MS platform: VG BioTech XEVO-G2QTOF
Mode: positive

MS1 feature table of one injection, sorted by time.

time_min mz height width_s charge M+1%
10.56 114.016 1.2e2 2 - -
10.57 255.228 1.9e2 3 - -
10.57 284.262 1.3e2 5 - -
10.57 465.159 1.3e2 2 - -
10.57 616.409 1.1e2 2 - -
10.58 182.960 2.7e2 5 - -
10.58 140.992 1.2e2 2 - -
10.58 354.933 1.2e2 1 - -
10.58 632.409 1.6e2 4 - -
10.58 279.231 1.2e2 3 - -
10.59 109.520 1.4e2 2 - -
10.59 85.075 2.2e2 2 - -
10.59 148.058 2.1e2 2 - -
10.60 284.910 2.5e2 2 - -
10.60 381.243 1.9e2 2 - -
10.60 355.092 1.3e2 1 - -
10.60 284.270 1.2e2 4 - -
10.60 223.988 4.2e2 3 - -
10.60 315.190 1.4e2 1 - -
10.60 256.913 1.2e2 2 - -
10.60 90.500 2.2e2 4 - -
10.60 147.930 1.4e2 1 - -
10.61 149.929 1.6e2 2 - -
10.61 349.199 1.3e2 3 - -
10.61 178.991 1.2e2 1 - -
10.62 131.533 2.7e2 6 - -
10.62 299.201 2.6e2 7 - -
10.62 224.163 2.4e2 2 - -
10.62 315.198 1.5e2 1 - -
10.62 223.984 2.1e2 2 - -
10.62 267.270 2.0e2 2 - -
10.62 149.025 1.6e2 1 - -
10.63 102.127 1.8e2 1 - -
10.63 149.933 1.6e2 2 - -
10.63 128.105 1.3e2 1 - -
10.64 85.078 1.8e2 3 - -
10.64 141.982 2.2e2 3 - -
10.64 354.414 1.2e2 2 - -
10.64 173.135 1.1e2 1 - -
10.65 156.994 1.4e2 3 - -
10.65 223.990 3.2e2 5 - -
10.65 101.071 2.5e2 5 - -
10.65 156.988 1.3e2 3 - -
10.65 113.018 2.9e2 3 - -
10.69 142.118 3.2e2 3 - -
10.69 190.958 2.1e2 4 - -
10.69 110.020 1.9e2 3 - -
10.69 132.531 1.6e2 3 - -
10.69 286.902 1.3e2 8 - -
10.69 161.980 1.2e2 1 - -
10.70 156.987 1.9e2 1 - -
10.70 114.017 1.8e2 4 - -
10.70 255.233 2.1e2 2 - -
10.70 141.979 1.8e2 2 - -
10.70 92.502 1.2e2 3 - -
10.71 85.075 2.9e2 3 - -
10.71 182.962 2.4e2 1 - -
10.71 633.412 1.4e2 2 - -
10.71 130.049 2.1e2 5 - -
10.72 147.928 1.4e2 1 - -
10.72 156.990 1.8e2 4 - -
10.72 224.155 2.3e2 2 - -
10.72 149.932 1.5e2 3 - -
10.73 113.016 4.0e2 5 - -
10.73 186.981 3.8e2 9 - -
10.73 141.983 2.7e2 3 - -
10.73 102.127 2.2e2 1 - -
10.73 148.062 1.9e2 1 - -
10.73 144.986 1.3e2 2 - -
10.74 90.500 3.0e2 2 - -
10.74 465.174 1.6e2 3 - -
10.74 91.505 2.6e2 1 - -
10.74 256.917 1.2e2 2 - -
10.74 131.532 2.9e2 5 - -
10.74 299.204 2.2e2 2 - -
10.74 142.989 1.4e2 3 - -
10.74 132.531 1.2e2 3 - -
10.75 101.072 1.8e2 3 - -
10.76 91.501 3.3e2 2 - -
10.76 633.423 1.6e2 2 - -
10.76 104.105 1.4e2 2 - -
10.77 147.932 2.3e2 3 - -
10.77 148.059 1.2e2 2 - -
10.77 153.126 1.2e2 3 - -
10.77 110.023 1.6e2 1 - -
10.77 286.909 1.4e2 1 - -
10.78 449.113 1.5e2 3 - -
10.78 149.928 1.3e2 3 - -
10.78 615.415 1.4e2 3 - -
10.78 281.253 1.3e2 1 - -
10.79 354.406 2.5e2 2 - -
10.79 533.346 1.2e2 3 - -
10.80 281.247 2.6e2 4 - -
10.80 489.312 1.2e2 5 - -
10.80 223.986 2.6e2 4 - -
10.81 255.225 1.9e2 2 - -
10.81 225.171 1.8e2 5 - -
10.81 111.518 1.9e2 1 - -
10.82 90.502 1.8e2 3 - -
10.82 381.071 1.6e2 4 - -
10.82 452.392 1.6e2 4 - -
10.85 171.147 2.6e2 4 - -
10.85 503.345 2.1e2 3 - -
10.85 102.125 1.6e2 2 - -
10.85 422.383 1.2e2 5 - -
10.86 524.371 2.8e2 5 - -
10.86 284.260 2.4e2 4 - -
10.86 245.227 2.1e2 6 - -
10.86 363.304 1.9e2 4 - -
10.86 241.215 1.8e2 3 - -
10.86 239.241 1.4e2 4 - -
10.86 301.213 1.3e2 4 - -
10.86 279.226 2.4e2 12 - -
10.86 591.376 2.4e2 4 - -
10.86 445.293 1.6e2 6 - -
10.86 153.140 1.4e2 4 - -
10.86 767.506 1.3e2 6 - -
10.87 399.253 3.1e2 11 - -
10.87 357.237 1.9e2 2 - -
10.87 616.432 1.8e2 4 - -
10.87 465.390 1.5e2 4 - -
10.87 137.135 1.3e2 7 - -
10.87 213.219 1.2e2 3 - -
10.88 383.251 3.9e2 7 - -
10.88 509.412 2.9e2 7 - -
10.88 553.433 2.6e2 8 - -
10.88 501.087 2.0e2 3 - -
10.88 256.240 1.7e2 5 - -
10.89 631.404 2.4e2 9 - -
10.89 526.424 2.3e2 5 - -
10.89 251.161 2.1e2 10 - -
10.89 221.150 2.1e2 6 - -
10.90 128.108 3.1e2 5 - -
10.90 445.123 1.9e2 2 - -
10.90 99.080 1.2e2 3 - -
10.90 465.368 4.3e2 5 - -
10.90 349.198 3.9e2 14 - -
10.90 373.258 3.1e2 4 - -
10.90 335.199 2.3e2 3 - -
10.90 226.184 2.3e2 4 - -
10.90 295.228 2.1e2 12 - -
10.90 438.388 2.0e2 3 - -
10.90 548.370 1.6e2 7 - -
10.90 137.131 1.5e2 4 - -
10.90 422.393 1.3e2 4 - -
10.90 600.647 1.2e2 4 - -
10.91 599.626 4.1e2 6 - -
10.91 614.486 3.8e2 8 - -
10.91 153.127 3.5e2 11 - -
10.91 235.209 3.0e2 2 - -
10.91 237.215 2.2e2 4 - -
10.91 279.159 2.1e2 11 - -
10.91 411.204 2.0e2 2 - -
10.91 195.119 1.6e2 3 - -
10.91 503.314 1.2e2 6 - -
10.92 371.256 3.6e2 9 - -
10.92 591.378 3.2e2 8 - -
10.92 658.513 3.0e2 11 - -
10.92 547.375 2.9e2 6 - -
10.92 723.463 2.9e2 10 - -
10.92 109.100 2.5e2 10 - -
10.92 235.136 2.0e2 3 - -
10.92 436.292 1.9e2 8 - -
10.92 213.186 1.5e2 6 - -
10.92 125.059 1.4e2 8 - -
10.92 227.195 1.4e2 9 - -
10.92 241.161 1.4e2 6 - -
10.94 655.368 4.0e2 11 1 46
10.94 632.409 3.3e2 11 - -
10.94 570.458 2.8e2 13 - -
10.94 649.389 1.8e2 7 - -
10.94 650.422 1.6e2 10 - -
10.94 429.268 1.4e2 8 - -
10.94 90.505 1.3e2 9 - -
10.96 679.431 3.6e2 8 1 37
10.96 268.082 3.4e2 16 - -
10.96 251.165 3.0e2 8 - -
10.96 297.248 2.7e2 8 - -
10.96 225.167 2.6e2 8 - -
10.96 291.197 2.5e2 10 - -
10.96 333.205 2.3e2 6 - -
10.96 221.155 2.2e2 8 - -
10.96 112.019 2.1e2 18 - -
10.96 249.155 2.1e2 6 - -
10.96 398.244 2.0e2 8 - -
10.96 343.225 1.9e2 10 - -
10.96 182.986 1.8e2 9 - -
10.96 111.117 1.8e2 17 - -
10.96 433.144 1.7e2 7 - -
10.96 409.277 1.6e2 8 - -
10.96 125.095 1.6e2 18 - -
10.96 394.353 1.6e2 10 - -
10.96 614.404 1.5e2 6 - -
11.00 284.262 3.0e2 7 - -
11.00 391.280 3.0e2 9 - -
11.00 314.188 1.8e2 11 - -
11.00 349.207 1.7e2 13 - -
11.00 290.188 1.4e2 10 - -
11.00 153.140 1.4e2 6 - -
11.00 273.177 1.3e2 8 - -
